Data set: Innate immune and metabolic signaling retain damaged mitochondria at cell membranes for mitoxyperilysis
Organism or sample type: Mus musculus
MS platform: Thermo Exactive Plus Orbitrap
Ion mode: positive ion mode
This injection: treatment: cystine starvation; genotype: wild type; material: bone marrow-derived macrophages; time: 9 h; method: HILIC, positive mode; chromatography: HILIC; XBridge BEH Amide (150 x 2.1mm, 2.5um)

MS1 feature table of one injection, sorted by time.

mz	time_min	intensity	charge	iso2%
462.539	4.17	7.8e5	-	-
391.744	4.17	7.5e5	-	-
462.288	4.17	7.0e5	2	-
193.143	4.17	6.9e5	-	-
323.205	4.17	6.6e5	-	-
340.268	4.17	5.3e5	-	-
197.153	4.17	4.8e5	-	-
570.004	4.17	2.9e5	-	-
243.120	4.17	2.8e5	-	-
616.047	4.20	1.2e6	3	-
147.101	4.20	9.7e5	-	-
219.137	4.20	8.9e5	-	-
290.195	4.20	8.1e5	-	-
336.311	4.20	7.8e5	-	-
710.774	4.20	6.2e5	-	-
183.138	4.20	6.0e5	-	-
272.185	4.20	5.3e5	-	-
370.032	4.20	4.6e5	-	-
247.132	4.20	4.5e5	-	-
209.117	4.20	4.1e5	-	-
301.161	4.20	3.7e5	-	-
227.127	4.20	3.5e5	-	-
711.109	4.20	3.4e5	-	-
533.334	4.20	3.3e5	-	-
264.172	4.20	3.1e5	-	-
74.113	4.20	3.1e5	-	-
282.190	4.24	3.0e6	1	-
74.060	4.24	2.6e6	-	-
352.268	4.24	1.4e6	-	-
482.404	4.24	1.1e6	-	-
237.169	4.24	1.0e6	-	-
127.075	4.24	9.6e5	-	-
289.200	4.24	8.8e5	-	-
221.105	4.24	8.0e5	-	-
185.117	4.24	5.8e5	-	-
307.210	4.24	5.7e5	-	-
221.174	4.24	5.3e5	-	-
496.420	4.24	4.6e5	-	-
219.159	4.24	4.5e5	-	-
73.065	4.24	4.3e5	-	-
318.226	4.24	3.4e5	-	-
205.122	4.24	3.0e5	-	-
123.117	4.28	1.2e6	1	-
137.096	4.28	1.1e6	-	-
468.388	4.28	8.4e5	-	-
161.117	4.28	8.2e5	-	-
295.189	4.28	6.9e5	-	-
111.080	4.28	6.8e5	-	-
73.028	4.28	5.8e5	-	-
207.138	4.28	5.8e5	-	-
246.169	4.28	4.3e5	-	-
141.127	4.28	4.3e5	-	-
193.122	4.28	4.2e5	-	-
229.143	4.28	3.7e5	-	-
184.169	4.28	3.1e5	-	-
252.216	4.28	2.8e5	-	-
313.200	4.28	2.5e5	-	-
191.179	4.28	2.2e5	-	-
187.096	4.32	3.0e6	-	-
224.149	4.32	2.3e6	-	-
229.154	4.32	1.9e6	-	-
103.075	4.32	1.1e6	-	-
265.200	4.32	1.1e6	-	-
271.151	4.32	1.1e6	-	-
274.164	4.32	9.8e5	-	-
189.112	4.32	8.7e5	-	-
223.169	4.32	5.5e5	-	-
153.091	4.32	5.2e5	-	-
326.216	4.32	4.8e5	-	-
269.174	4.32	4.5e5	-	-
165.127	4.32	3.6e5	-	-
136.076	4.32	3.5e5	-	-
282.226	4.32	3.5e5	-	-
310.258	4.32	2.6e5	-	-
169.086	4.32	2.5e5	-	-
123.964	4.32	2.4e5	-	-
180.159	4.36	2.4e6	1	-
126.127	4.36	2.2e6	-	-
112.112	4.36	2.0e6	-	-
154.159	4.36	1.2e6	-	-
526.430	4.36	9.5e5	-	-
320.206	4.36	9.4e5	-	-
149.059	4.36	9.1e5	-	-
125.096	4.36	8.1e5	-	-
185.115	4.36	8.0e5	-	-
136.112	4.36	7.4e5	-	-
302.195	4.36	7.3e5	-	-
233.117	4.36	6.4e5	-	-
199.001	4.36	5.2e5	-	-
157.974	4.36	4.9e5	-	-
171.101	4.36	4.6e5	-	-
184.133	4.36	4.4e5	-	-
376.268	4.36	4.0e5	-	-
357.205	4.36	3.4e5	-	-
655.396	4.36	3.4e5	-	-
267.158	4.36	3.0e5	-	-
320.242	4.36	3.0e5	-	-
200.164	4.36	2.7e5	-	-
296.294	4.36	2.3e5	-	-
127.112	4.40	2.5e6	-	-
102.055	4.40	1.6e6	-	-
251.148	4.40	1.6e6	-	-
199.133	4.40	1.6e6	-	-
119.085	4.40	1.5e6	-	-
99.044	4.40	9.2e5	-	-
139.112	4.40	9.0e5	-	-
268.175	4.40	6.6e5	-	-
339.194	4.40	5.9e5	-	-
512.415	4.40	5.8e5	-	-
239.164	4.40	5.8e5	-	-
111.117	4.40	5.2e5	-	-
239.127	4.40	4.2e5	-	-
540.446	4.40	4.1e5	-	-
221.153	4.40	4.0e5	-	-
189.127	4.40	3.8e5	-	-
260.148	4.40	2.2e5	-	-
97.065	4.44	2.3e6	-	-
460.253	4.44	2.0e6	1	-
164.107	4.44	2.0e6	-	-
215.127	4.44	1.8e6	1	-
173.117	4.44	1.6e6	-	-
121.101	4.44	1.5e6	-	-
207.159	4.44	1.5e6	-	-
181.122	4.44	1.2e6	-	-
133.086	4.44	1.1e6	-	-
222.143	4.44	1.0e6	-	-
338.252	4.44	9.8e5	-	-
75.044	4.44	6.1e5	-	-
401.194	4.44	4.9e5	-	-
251.127	4.44	4.4e5	-	-
278.195	4.44	3.9e5	-	-
298.200	4.48	1.5e6	-	-
167.106	4.48	6.3e5	-	-
348.237	4.48	5.7e5	-	-
285.169	4.48	4.6e5	-	-
157.086	4.48	4.4e5	-	-
83.049	4.48	3.1e5	-	-
183.101	4.52	7.6e5	-	-
193.107	4.52	6.9e5	-	-
180.102	4.52	5.5e5	-	-
121.966	4.52	4.9e5	-	-
570.456	4.52	4.2e5	-	-
181.158	4.52	3.3e5	-	-
133.065	4.55	2.3e6	-	-
252.180	4.55	2.2e6	-	-
229.154	4.55	1.7e6	-	-
141.091	4.55	9.0e5	-	-
169.133	4.55	7.3e5	-	-
123.117	4.55	6.8e5	-	-
182.154	4.55	5.6e5	-	-
159.101	4.55	5.2e5	-	-
156.081	4.55	3.9e5	-	-
567.362	4.55	3.7e5	-	-
556.440	4.55	3.5e5	-	-
308.206	4.55	3.2e5	-	-
130.122	4.55	3.1e5	-	-
159.117	4.55	2.7e5	-	-
334.221	4.55	2.4e5	-	-
766.821	4.55	2.3e5	-	-
187.144	4.59	2.6e6	-	-
140.107	4.59	2.2e6	-	-
367.268	4.59	2.0e6	-	-
301.211	4.59	1.4e6	-	-
672.430	4.59	7.8e5	3	-
125.096	4.59	7.8e5	-	-
81.070	4.59	7.3e5	-	-
504.575	4.59	5.4e5	-	-
504.826	4.59	5.4e5	-	-
113.096	4.59	5.4e5	-	-
186.149	4.59	4.6e5	-	-
85.065	4.59	4.0e5	-	-
336.237	4.59	3.8e5	-	-
175.112	4.59	2.8e5	-	-
446.252	4.59	2.5e5	-	-
155.154	4.59	2.5e5	-	-
384.294	4.63	2.9e6	1	-
578.038	4.63	2.0e6	3	-
434.031	4.63	1.8e6	-	-
433.780	4.63	1.8e6	2	-
474.268	4.63	1.7e6	1	-
724.963	4.63	1.4e6	2	-
82.048	4.63	1.3e6	-	-
125.082	4.63	1.3e6	-	-
347.225	4.63	1.0e6	-	-
347.426	4.63	9.2e5	-	-
866.551	4.63	8.0e5	-	-
347.627	4.63	4.6e5	-	-
412.325	4.63	3.8e5	-	-
404.061	4.63	3.8e5	-	-
483.646	4.67	2.4e6	3	-
583.375	4.67	1.9e6	2	-
362.986	4.67	1.7e6	-	-
363.236	4.67	1.4e6	-	-
247.153	4.67	6.9e5	-	-
273.166	4.71	2.4e6	1	-
389.253	4.71	2.1e6	3	-
330.226	4.71	1.8e6	-	-
473.264	4.71	1.3e6	-	-
295.117	4.71	1.2e6	-	-
331.208	4.71	1.1e6	-	-
